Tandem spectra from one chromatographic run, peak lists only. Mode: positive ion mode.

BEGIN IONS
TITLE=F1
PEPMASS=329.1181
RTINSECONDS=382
98.985 42
133.099 10
268.090 8
269.100 15
286.101 8
301.127 28
311.112 10
313.095 13
314.096 100
329.114 58
END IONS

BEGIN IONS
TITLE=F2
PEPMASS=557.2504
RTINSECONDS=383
84.081 1
290.204 2
557.249 100
END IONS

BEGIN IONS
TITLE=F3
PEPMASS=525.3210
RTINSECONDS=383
261.171 5
294.241 6
481.314 22
525.321 100
END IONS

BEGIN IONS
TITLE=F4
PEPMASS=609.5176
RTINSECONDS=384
243.209 24
261.230 62
278.244 100
279.231 26
279.253 34
291.113 22
294.246 22
296.259 55
316.223 48
355.074 43
END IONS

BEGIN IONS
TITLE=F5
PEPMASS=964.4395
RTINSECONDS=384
69.035 5
155.070 23
241.107 12
259.121 4
327.148 12
413.182 9
499.209 3
585.255 5
775.343 4
964.434 100
END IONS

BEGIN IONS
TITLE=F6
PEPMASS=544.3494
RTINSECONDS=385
219.115 20
259.172 18
263.109 19
318.183 21
323.129 100
425.189 70
431.269 69
445.286 72
516.365 18
544.342 54
END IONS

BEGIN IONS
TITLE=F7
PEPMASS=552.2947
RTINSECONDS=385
107.049 35
121.065 16
133.064 54
145.062 36
147.081 24
163.074 100
189.089 15
307.123 14
325.142 18
552.287 84
END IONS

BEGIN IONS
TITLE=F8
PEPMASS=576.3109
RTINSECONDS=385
83.049 2
86.097 4
173.127 3
231.082 6
276.075 4
280.257 2
323.127 100
425.193 36
523.340 12
END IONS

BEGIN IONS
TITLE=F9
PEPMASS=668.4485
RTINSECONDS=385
177.168 11
182.155 6
193.081 6
243.207 8
261.224 24
278.248 100
296.266 7
383.234 6
633.402 8
633.428 13
END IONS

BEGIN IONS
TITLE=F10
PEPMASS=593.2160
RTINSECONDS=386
83.050 15
139.007 17
227.088 23
327.145 9
353.090 7
401.284 8
425.096 11
493.171 9
499.162 11
593.214 100
END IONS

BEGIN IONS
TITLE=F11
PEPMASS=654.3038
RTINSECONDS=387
107.050 11
133.065 8
145.064 15
163.074 37
175.081 7
189.087 8
251.118 10
295.127 5
601.246 5
654.298 100
END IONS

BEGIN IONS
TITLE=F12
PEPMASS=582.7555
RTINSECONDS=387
83.051 100
97.026 7
101.054 5
227.092 42
245.098 64
315.148 8
471.210 10
END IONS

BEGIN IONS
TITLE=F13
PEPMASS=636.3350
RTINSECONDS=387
229.091 18
323.284 9
341.096 3
351.129 3
383.148 100
485.192 7
485.215 30
547.360 4
END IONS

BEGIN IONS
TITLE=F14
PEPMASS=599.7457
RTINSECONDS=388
83.050 100
97.027 18
227.091 46
327.144 43
399.108 14
411.127 19
425.112 23
426.116 17
499.665 27
529.191 21
END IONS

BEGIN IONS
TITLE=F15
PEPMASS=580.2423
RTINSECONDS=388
55.056 9
83.049 100
101.059 18
127.038 7
209.080 25
227.089 58
245.101 45
309.135 10
327.142 45
453.169 9
END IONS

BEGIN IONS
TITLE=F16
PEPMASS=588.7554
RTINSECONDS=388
83.050 100
101.060 16
127.040 11
209.083 18
227.092 88
245.101 43
327.143 64
453.174 11
471.187 11
489.196 19
END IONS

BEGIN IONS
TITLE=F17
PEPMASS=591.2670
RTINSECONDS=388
83.050 100
101.060 21
227.090 66
245.102 39
327.141 30
349.118 18
409.134 83
410.137 19
489.198 17
556.344 19
END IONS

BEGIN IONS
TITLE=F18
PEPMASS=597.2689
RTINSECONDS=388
55.057 10
83.050 100
101.061 18
209.081 20
227.092 86
245.102 56
309.135 12
327.144 67
471.186 14
489.195 31
END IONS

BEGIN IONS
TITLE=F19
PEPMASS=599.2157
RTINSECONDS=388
83.050 40
227.092 21
281.070 9
327.144 14
336.096 13
399.110 26
425.111 23
499.162 28
499.663 11
599.215 100
END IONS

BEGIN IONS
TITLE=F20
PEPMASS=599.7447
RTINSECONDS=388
55.057 16
83.050 100
97.028 20
227.091 47
327.146 42
399.115 25
411.125 19
425.114 29
499.161 17
499.665 32
END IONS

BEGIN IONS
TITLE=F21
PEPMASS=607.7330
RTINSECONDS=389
55.056 14
83.049 100
101.059 22
227.091 53
283.010 43
327.143 47
361.051 29
443.081 33
599.717 23
600.223 18
END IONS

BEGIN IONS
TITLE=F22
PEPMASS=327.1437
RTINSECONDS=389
55.055 20
69.037 7
77.038 14
83.049 100
97.028 7
98.983 27
101.059 7
153.089 6
215.022 9
227.089 36
END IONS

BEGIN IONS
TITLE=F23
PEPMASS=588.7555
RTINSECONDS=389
55.056 10
83.049 100
97.029 8
101.060 14
127.038 10
227.092 69
245.102 42
309.134 11
327.144 51
489.194 17
END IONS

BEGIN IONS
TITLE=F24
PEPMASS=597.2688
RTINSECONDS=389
83.050 100
101.059 20
209.080 21
227.090 88
245.102 62
309.132 13
327.142 74
453.171 11
471.183 16
489.193 36
END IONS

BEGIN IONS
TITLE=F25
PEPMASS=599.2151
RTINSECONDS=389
83.050 46
227.091 28
281.070 12
327.147 16
336.097 13
399.111 29
425.112 28
499.166 31
499.664 15
599.218 100
END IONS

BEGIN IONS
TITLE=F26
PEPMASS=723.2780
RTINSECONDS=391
311.052 24
313.074 36
339.125 19
367.117 19
383.146 16
411.157 18
611.170 31
649.209 35
667.219 100
723.270 20
END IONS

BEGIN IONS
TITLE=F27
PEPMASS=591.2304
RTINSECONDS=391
55.056 14
83.050 76
227.090 61
278.246 21
327.142 32
349.114 26
409.135 100
410.135 30
411.122 26
556.346 16
END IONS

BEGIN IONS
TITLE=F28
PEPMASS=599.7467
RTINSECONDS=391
83.050 100
97.028 16
101.060 15
227.092 51
327.144 46
399.116 16
411.124 20
425.111 27
499.167 15
499.669 35
END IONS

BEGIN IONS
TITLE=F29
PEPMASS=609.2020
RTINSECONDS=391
83.051 58
277.215 46
285.016 49
294.244 100
316.222 43
411.111 47
417.078 52
443.088 70
445.074 70
609.206 45
END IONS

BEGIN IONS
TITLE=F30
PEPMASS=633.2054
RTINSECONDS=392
283.050 14
303.234 20
320.264 11
338.263 100
349.110 16
405.316 14
425.105 30
573.308 13
610.207 53
611.225 13
END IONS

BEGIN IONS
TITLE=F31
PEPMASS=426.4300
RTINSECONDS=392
67.054 6
95.083 15
132.138 100
END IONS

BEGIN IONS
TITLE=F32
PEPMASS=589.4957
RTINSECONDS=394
83.049 31
86.098 14
245.105 14
277.217 34
279.160 18
294.244 100
346.176 24
459.257 57
527.323 15
572.345 46
END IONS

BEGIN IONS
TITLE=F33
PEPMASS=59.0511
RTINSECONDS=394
41.042 13
42.012 2
42.016 8
43.021 100
44.027 5
53.004 9
END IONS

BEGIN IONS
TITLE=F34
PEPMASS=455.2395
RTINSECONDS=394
161.063 13
163.045 7
203.110 16
219.105 7
221.116 13
320.090 13
350.200 5
395.154 5
425.306 5
455.244 100
END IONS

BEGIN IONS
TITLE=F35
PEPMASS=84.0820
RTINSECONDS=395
41.042 18
42.037 100
43.058 13
53.007 3
54.000 2
57.937 3
68.050 4
END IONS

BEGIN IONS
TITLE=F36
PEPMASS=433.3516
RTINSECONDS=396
81.071 17
95.085 20
133.065 47
149.130 12
245.162 10
343.301 14
361.310 87
379.315 100
415.282 14
433.346 10
END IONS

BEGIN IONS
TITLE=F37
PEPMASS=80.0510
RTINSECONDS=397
50.018 4
51.026 9
53.005 1
53.042 32
78.035 10
80.051 100
END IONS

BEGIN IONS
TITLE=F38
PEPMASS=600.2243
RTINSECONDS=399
83.050 22
97.031 18
139.007 11
235.027 12
277.041 13
350.091 11
399.110 31
427.134 24
499.161 15
600.232 100
END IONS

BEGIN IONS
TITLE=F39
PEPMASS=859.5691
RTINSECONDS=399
397.273 7
431.260 15
432.251 13
516.342 13
517.352 16
544.350 79
545.357 97
545.389 8
546.351 19
566.330 100
END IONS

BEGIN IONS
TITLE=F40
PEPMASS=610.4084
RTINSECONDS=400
263.234 38
278.239 13
280.264 100
281.267 24
298.268 14
355.060 22
355.086 27
566.329 69
566.359 15
610.410 23
END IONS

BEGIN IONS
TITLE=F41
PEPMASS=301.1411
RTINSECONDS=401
55.058 14
95.095 37
127.009 87
301.139 100
END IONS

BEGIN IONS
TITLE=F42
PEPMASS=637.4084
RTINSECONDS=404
332.198 27
374.246 10
417.293 11
445.277 29
530.375 24
540.362 13
558.361 100
580.318 15
580.342 31
580.365 19
END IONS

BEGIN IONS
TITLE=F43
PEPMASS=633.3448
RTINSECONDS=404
256.266 4
279.233 6
296.248 7
296.269 10
320.251 5
320.259 8
336.224 9
426.355 8
580.341 100
633.352 26
END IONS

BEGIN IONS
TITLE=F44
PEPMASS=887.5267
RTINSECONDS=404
298.211 3
332.198 7
417.293 8
445.281 21
530.371 17
558.360 100
558.414 4
559.367 28
580.353 12
870.494 5
END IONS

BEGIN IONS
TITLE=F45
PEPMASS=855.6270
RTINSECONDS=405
297.264 4
298.217 5
332.181 8
411.293 4
417.280 12
445.282 13
513.342 10
530.370 23
558.363 100
837.520 5
END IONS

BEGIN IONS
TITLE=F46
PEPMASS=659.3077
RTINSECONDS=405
100.116 5
280.263 9
319.237 18
361.255 15
362.258 15
364.283 68
596.310 100
596.334 6
596.355 19
659.308 39
END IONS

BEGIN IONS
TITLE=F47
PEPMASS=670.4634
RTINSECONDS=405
113.110 4
195.183 5
245.235 10
263.235 14
279.225 6
280.263 100
281.252 6
298.269 24
320.241 6
441.302 7
END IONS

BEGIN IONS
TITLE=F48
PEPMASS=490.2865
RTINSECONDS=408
81.073 6
116.964 52
189.159 5
195.037 100
203.175 5
263.234 17
319.240 24
320.255 12
455.317 22
END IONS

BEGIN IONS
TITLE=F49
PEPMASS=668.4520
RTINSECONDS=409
279.232 64
280.264 14
296.239 14
296.259 100
316.223 13
318.240 99
335.209 9
370.173 23
632.440 9
668.454 15
END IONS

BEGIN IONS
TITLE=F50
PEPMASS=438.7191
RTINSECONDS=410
91.056 8
117.071 2
120.080 5
186.130 4
243.105 5
268.063 10
351.176 3
375.187 17
438.720 100
END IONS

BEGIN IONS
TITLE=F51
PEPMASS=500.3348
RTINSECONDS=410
173.127 23
263.176 23
391.306 49
419.262 33
429.379 30
437.294 30
439.263 37
439.294 22
447.291 23
465.304 100
END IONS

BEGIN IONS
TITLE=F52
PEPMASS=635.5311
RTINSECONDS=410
263.230 19
263.243 11
275.238 16
280.263 100
303.229 27
320.253 33
321.246 38
322.267 22
338.229 29
338.267 69
END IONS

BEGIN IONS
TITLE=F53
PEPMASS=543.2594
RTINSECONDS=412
151.039 48
161.057 64
179.068 90
279.121 100
307.097 47
320.267 34
409.171 32
465.264 31
489.337 31
543.265 46
END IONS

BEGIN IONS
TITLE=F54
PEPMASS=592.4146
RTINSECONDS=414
81.071 7
95.087 5
119.084 3
137.133 3
198.149 4
262.220 4
279.231 41
280.234 50
296.259 100
297.261 97
END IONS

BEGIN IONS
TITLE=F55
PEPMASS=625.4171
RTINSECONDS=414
247.137 2
261.226 4
279.230 35
296.260 100
297.265 7
328.359 3
330.167 19
625.420 4
END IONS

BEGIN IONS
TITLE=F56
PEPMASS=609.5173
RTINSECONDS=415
81.071 3
109.100 4
279.233 40
280.236 8
280.263 3
296.259 100
297.261 15
314.337 3
355.069 5
400.990 4
END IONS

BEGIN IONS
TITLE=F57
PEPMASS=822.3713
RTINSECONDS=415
69.036 28
155.071 100
318.255 46
327.147 22
439.330 27
473.204 35
527.311 45
804.322 18
805.439 42
822.372 54
END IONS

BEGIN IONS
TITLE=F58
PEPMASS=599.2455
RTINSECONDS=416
83.051 75
227.088 39
245.101 25
302.269 41
304.276 21
325.106 29
329.109 29
409.130 100
425.157 16
564.378 19
END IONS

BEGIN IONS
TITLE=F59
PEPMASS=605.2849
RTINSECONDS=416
83.050 100
101.060 17
209.080 26
227.091 74
243.124 17
245.100 85
327.144 45
343.176 44
489.196 37
507.214 20
END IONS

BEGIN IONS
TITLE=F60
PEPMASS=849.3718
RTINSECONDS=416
83.050 32
209.079 38
227.095 35
245.102 100
343.169 49
453.169 47
465.326 43
481.173 19
489.205 44
552.297 26
END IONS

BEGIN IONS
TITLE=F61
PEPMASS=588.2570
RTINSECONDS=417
83.049 100
97.026 19
101.056 25
227.090 47
245.103 78
318.244 21
320.248 21
327.136 42
343.174 54
453.192 25
END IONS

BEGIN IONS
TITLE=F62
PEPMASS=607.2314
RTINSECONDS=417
83.050 40
227.092 17
327.142 13
336.089 16
399.110 14
425.100 12
441.141 15
499.164 14
499.666 11
607.229 100
END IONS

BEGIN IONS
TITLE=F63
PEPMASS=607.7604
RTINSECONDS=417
83.049 100
227.089 59
279.224 22
285.097 33
296.256 36
327.149 29
343.170 38
425.209 20
442.143 25
499.677 29
END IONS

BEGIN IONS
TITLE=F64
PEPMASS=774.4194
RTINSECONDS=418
107.048 35
145.064 7
163.077 76
223.126 26
280.264 100
296.246 44
320.251 61
477.291 37
659.409 29
END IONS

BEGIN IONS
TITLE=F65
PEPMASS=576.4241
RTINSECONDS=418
128.104 5
149.023 32
205.083 8
224.204 5
245.227 22
263.237 28
279.161 16
280.262 100
296.259 8
559.366 4
END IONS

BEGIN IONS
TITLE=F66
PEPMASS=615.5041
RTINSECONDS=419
318.241 100
319.244 11
320.255 18
END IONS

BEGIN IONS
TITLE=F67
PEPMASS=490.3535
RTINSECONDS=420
116.965 48
145.100 16
187.149 30
189.162 30
195.034 100
409.296 87
409.317 29
455.306 18
455.321 46
490.353 89
END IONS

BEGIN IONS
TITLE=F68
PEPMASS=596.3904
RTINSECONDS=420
263.237 3
264.240 4
280.264 16
281.237 2
281.265 17
298.261 2
318.240 100
END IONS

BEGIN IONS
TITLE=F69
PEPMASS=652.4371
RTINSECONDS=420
107.087 8
187.151 7
279.217 7
280.254 7
296.258 13
321.256 8
355.326 26
437.337 100
497.353 41
635.405 11
END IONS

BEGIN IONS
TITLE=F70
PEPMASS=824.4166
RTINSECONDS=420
253.086 37
285.114 100
323.139 10
483.172 63
529.340 14
585.237 34
585.258 17
603.247 14
687.320 76
824.414 28
END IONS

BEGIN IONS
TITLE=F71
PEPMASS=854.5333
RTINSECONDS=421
285.111 23
427.263 25
453.193 22
526.317 29
557.253 38
559.274 48
693.419 55
767.458 30
811.498 26
825.515 100
END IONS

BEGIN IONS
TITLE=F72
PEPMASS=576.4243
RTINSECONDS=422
109.102 9
149.023 43
205.086 19
245.229 15
263.235 25
279.162 15
279.236 15
280.257 100
296.256 9
318.235 16
END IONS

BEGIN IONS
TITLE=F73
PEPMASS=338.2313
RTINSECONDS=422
55.057 9
60.083 75
81.082 47
93.068 11
95.087 22
135.116 30
149.022 7
275.235 19
303.242 100
321.270 31
END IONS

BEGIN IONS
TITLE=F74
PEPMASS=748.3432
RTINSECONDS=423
89.060 12
121.065 14
133.067 11
133.086 17
163.067 31
307.103 17
441.263 13
453.192 20
731.500 13
748.350 100
END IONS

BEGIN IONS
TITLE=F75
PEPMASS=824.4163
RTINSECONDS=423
137.057 7
245.226 9
253.087 42
279.153 10
280.262 14
285.110 100
291.107 12
483.181 10
529.356 10
807.495 13
END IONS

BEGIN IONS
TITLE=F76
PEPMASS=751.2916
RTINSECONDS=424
69.035 39
155.071 48
173.075 9
297.076 8
315.071 20
383.107 10
469.138 35
555.168 12
729.288 22
751.292 100
END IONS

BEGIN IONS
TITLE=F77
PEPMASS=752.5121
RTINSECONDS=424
69.033 67
89.061 40
133.086 55
155.069 34
177.112 29
367.147 28
454.176 47
735.455 45
735.475 65
735.503 100
END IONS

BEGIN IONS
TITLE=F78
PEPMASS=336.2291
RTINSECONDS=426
170.009 2
220.131 100
END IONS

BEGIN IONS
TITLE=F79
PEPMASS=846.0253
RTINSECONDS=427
282.181 13
342.199 15
381.247 18
441.269 43
526.318 28
540.342 14
693.414 18
811.492 27
825.519 100
826.527 19
END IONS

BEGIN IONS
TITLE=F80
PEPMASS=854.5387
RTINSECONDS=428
296.261 14
441.270 27
526.326 27
540.340 22
594.363 13
693.432 22
808.586 39
811.500 36
825.518 100
826.516 14
END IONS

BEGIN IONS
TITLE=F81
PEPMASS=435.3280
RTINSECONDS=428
107.088 14
133.100 34
143.085 8
159.120 18
175.151 18
187.148 14
189.162 24
199.145 100
201.163 10
213.163 23
END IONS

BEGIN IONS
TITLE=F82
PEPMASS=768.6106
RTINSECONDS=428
233.190 11
245.229 30
263.244 52
280.262 100
296.265 15
435.326 18
443.361 18
443.372 15
453.330 18
719.225 19
END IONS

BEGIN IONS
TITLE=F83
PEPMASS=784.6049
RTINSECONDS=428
149.021 3
279.237 19
280.267 14
296.259 100
END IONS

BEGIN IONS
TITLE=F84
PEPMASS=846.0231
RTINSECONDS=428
296.252 21
427.255 27
441.271 46
526.320 59
540.346 25
594.357 20
693.444 49
811.502 45
825.499 100
825.545 39
END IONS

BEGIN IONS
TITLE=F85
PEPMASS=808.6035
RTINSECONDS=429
296.266 5
318.238 7
319.219 4
319.243 17
320.256 100
387.270 3
511.352 3
791.447 6
791.479 22
808.592 7
END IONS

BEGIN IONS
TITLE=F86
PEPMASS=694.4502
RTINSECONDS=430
97.066 24
353.269 36
397.193 42
437.337 100
479.344 70
497.352 71
497.378 31
557.374 100
617.406 26
659.433 27
END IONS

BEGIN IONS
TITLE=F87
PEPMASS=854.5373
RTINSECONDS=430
296.260 55
427.257 100
526.324 88
693.426 55
693.458 35
768.470 31
808.590 38
825.509 92
825.539 98
826.505 57
END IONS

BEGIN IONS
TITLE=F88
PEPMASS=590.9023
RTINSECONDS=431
95.084 3
109.100 3
153.125 4
233.224 3
243.212 6
251.234 3
261.221 12
278.251 12
279.232 40
296.257 100
END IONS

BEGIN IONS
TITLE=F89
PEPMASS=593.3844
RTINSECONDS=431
261.222 14
278.249 12
279.233 42
280.234 5
280.261 9
281.252 10
296.258 100
297.262 11
298.268 11
593.385 7
END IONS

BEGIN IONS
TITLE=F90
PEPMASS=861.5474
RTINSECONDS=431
227.177 6
381.247 11
441.256 8
441.271 12
441.299 8
524.371 17
540.328 13
540.344 17
594.396 18
825.518 100
END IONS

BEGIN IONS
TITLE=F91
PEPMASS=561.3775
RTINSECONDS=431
119.086 12
175.145 19
189.158 15
193.160 7
219.141 8
227.175 8
391.298 10
409.306 100
437.301 16
455.314 59
END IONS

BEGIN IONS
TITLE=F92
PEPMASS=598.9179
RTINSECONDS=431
86.098 41
168.138 93
195.114 54
227.174 31
308.188 78
421.270 58
506.380 50
510.380 27
572.908 100
573.390 43
END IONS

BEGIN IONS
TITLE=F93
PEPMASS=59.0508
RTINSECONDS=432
41.044 6
42.012 4
42.016 4
43.020 100
44.029 4
53.008 3
59.050 7
END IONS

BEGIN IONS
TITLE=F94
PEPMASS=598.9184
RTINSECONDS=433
86.097 23
167.116 35
168.136 21
195.118 41
308.196 67
314.201 26
397.315 20
421.290 35
534.349 43
572.883 100
END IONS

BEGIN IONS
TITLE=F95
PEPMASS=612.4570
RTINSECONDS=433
117.091 3
133.065 3
145.071 4
159.075 3
193.088 3
223.132 14
227.183 3
318.240 100
318.261 4
491.318 5
END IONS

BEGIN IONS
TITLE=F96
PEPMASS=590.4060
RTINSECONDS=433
155.066 43
195.112 69
278.240 40
279.233 57
296.254 100
319.238 49
320.246 55
516.345 39
573.262 49
573.293 41
END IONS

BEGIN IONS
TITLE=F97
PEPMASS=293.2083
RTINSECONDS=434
79.058 27
81.072 69
91.054 29
93.073 88
119.085 100
121.063 50
143.086 37
157.099 38
173.136 80
243.206 71
END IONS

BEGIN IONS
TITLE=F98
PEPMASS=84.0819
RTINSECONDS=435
41.041 19
42.036 100
43.059 13
56.048 2
57.936 10
68.049 3
END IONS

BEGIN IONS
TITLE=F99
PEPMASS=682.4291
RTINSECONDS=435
145.028 17
177.053 100
296.251 8
407.326 18
435.329 15
471.342 18
647.359 9
647.387 67
647.413 18
665.394 9
END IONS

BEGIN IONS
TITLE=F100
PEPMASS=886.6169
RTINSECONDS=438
233.222 14
279.230 21
295.323 7
296.260 100
302.242 7
320.258 25
539.327 16
608.394 8
840.554 19
841.566 16
END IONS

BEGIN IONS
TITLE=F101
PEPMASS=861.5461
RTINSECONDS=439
381.251 20
441.271 33
509.318 25
540.337 27
594.356 20
693.430 46
782.452 19
825.515 100
825.556 25
826.511 39
END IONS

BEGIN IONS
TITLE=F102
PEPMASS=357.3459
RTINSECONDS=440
60.083 100
80.051 15
109.105 26
139.104 10
171.116 22
184.135 23
280.263 28
324.987 15
341.020 46
341.107 77
END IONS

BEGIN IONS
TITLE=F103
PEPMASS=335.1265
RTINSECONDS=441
89.056 9
317.237 5
335.131 100
END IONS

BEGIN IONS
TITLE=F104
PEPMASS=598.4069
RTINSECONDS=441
149.133 3
199.182 5
286.313 4
298.289 6
320.256 100
493.316 24
511.305 11
557.316 16
557.329 9
572.880 3
END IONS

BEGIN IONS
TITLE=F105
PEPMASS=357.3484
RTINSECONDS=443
60.083 100
69.071 12
81.072 15
88.074 10
91.052 14
95.085 12
107.089 11
121.105 12
181.160 15
263.239 26
END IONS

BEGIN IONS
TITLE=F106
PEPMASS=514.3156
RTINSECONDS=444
345.258 28
373.253 32
391.258 52
405.277 46
419.257 36
433.264 15
437.273 18
451.282 34
479.277 100
514.315 53
END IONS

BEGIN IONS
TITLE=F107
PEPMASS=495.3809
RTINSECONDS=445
105.068 20
109.103 37
133.101 20
163.076 17
170.118 52
184.074 66
216.127 81
245.232 55
263.239 32
280.265 100
END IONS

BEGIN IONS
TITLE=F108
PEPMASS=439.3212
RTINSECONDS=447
121.066 19
151.040 17
151.075 69
177.054 13
203.106 31
205.122 21
219.066 23
233.081 57
297.075 19
383.149 100
END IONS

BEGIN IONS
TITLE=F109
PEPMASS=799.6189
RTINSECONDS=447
83.086 3
184.168 8
245.231 7
280.264 41
281.245 19
297.270 3
298.271 100
467.309 10
502.306 3
503.349 7
END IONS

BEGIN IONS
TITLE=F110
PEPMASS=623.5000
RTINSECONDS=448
95.084 13
245.227 19
263.239 46
273.260 23
280.269 43
296.261 37
298.273 83
308.296 100
326.298 16
582.299 21
END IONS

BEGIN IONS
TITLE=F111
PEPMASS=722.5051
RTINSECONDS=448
89.060 8
133.086 7
177.112 10
247.212 5
291.223 5
291.247 4
425.211 5
705.469 16
705.491 6
722.515 100
END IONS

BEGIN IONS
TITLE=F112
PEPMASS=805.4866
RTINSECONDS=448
256.154 20
292.140 30
310.146 10
320.256 20
321.266 17
409.246 17
437.250 12
507.314 16
550.326 32
805.486 100
END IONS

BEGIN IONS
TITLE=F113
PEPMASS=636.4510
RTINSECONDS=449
95.088 16
189.168 15
217.124 29
296.264 100
307.264 15
324.292 57
363.301 16
421.340 17
499.398 80
618.447 28
END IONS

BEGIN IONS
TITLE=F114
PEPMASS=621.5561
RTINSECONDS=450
95.086 10
109.105 9
151.155 7
233.233 13
261.226 9
279.231 13
296.254 36
307.267 41
308.287 17
324.290 100
END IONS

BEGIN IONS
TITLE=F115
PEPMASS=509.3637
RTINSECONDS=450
93.072 12
185.115 4
212.144 13
230.138 37
308.277 11
326.283 22
400.316 24
474.349 100
474.398 20
491.316 20
END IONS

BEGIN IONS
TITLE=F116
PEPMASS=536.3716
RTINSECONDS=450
139.058 9
147.066 13
221.080 8
281.050 72
320.259 56
326.971 10
341.030 17
415.027 11
495.352 100
503.099 21
END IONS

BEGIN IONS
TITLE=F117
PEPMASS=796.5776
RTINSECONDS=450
245.223 49
263.238 15
280.252 15
280.265 45
281.245 15
298.268 100
320.219 32
320.244 72
499.300 30
499.325 10
END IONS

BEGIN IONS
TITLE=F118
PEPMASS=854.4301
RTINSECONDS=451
319.096 21
323.126 9
351.122 100
353.135 6
421.153 5
421.178 11
453.191 57
557.261 18
717.343 5
735.333 16
END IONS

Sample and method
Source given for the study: unidentified soil organisms
Instrument: TripleTOF 5600
This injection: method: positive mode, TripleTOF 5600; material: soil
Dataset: Nitrogen deposition soil samples
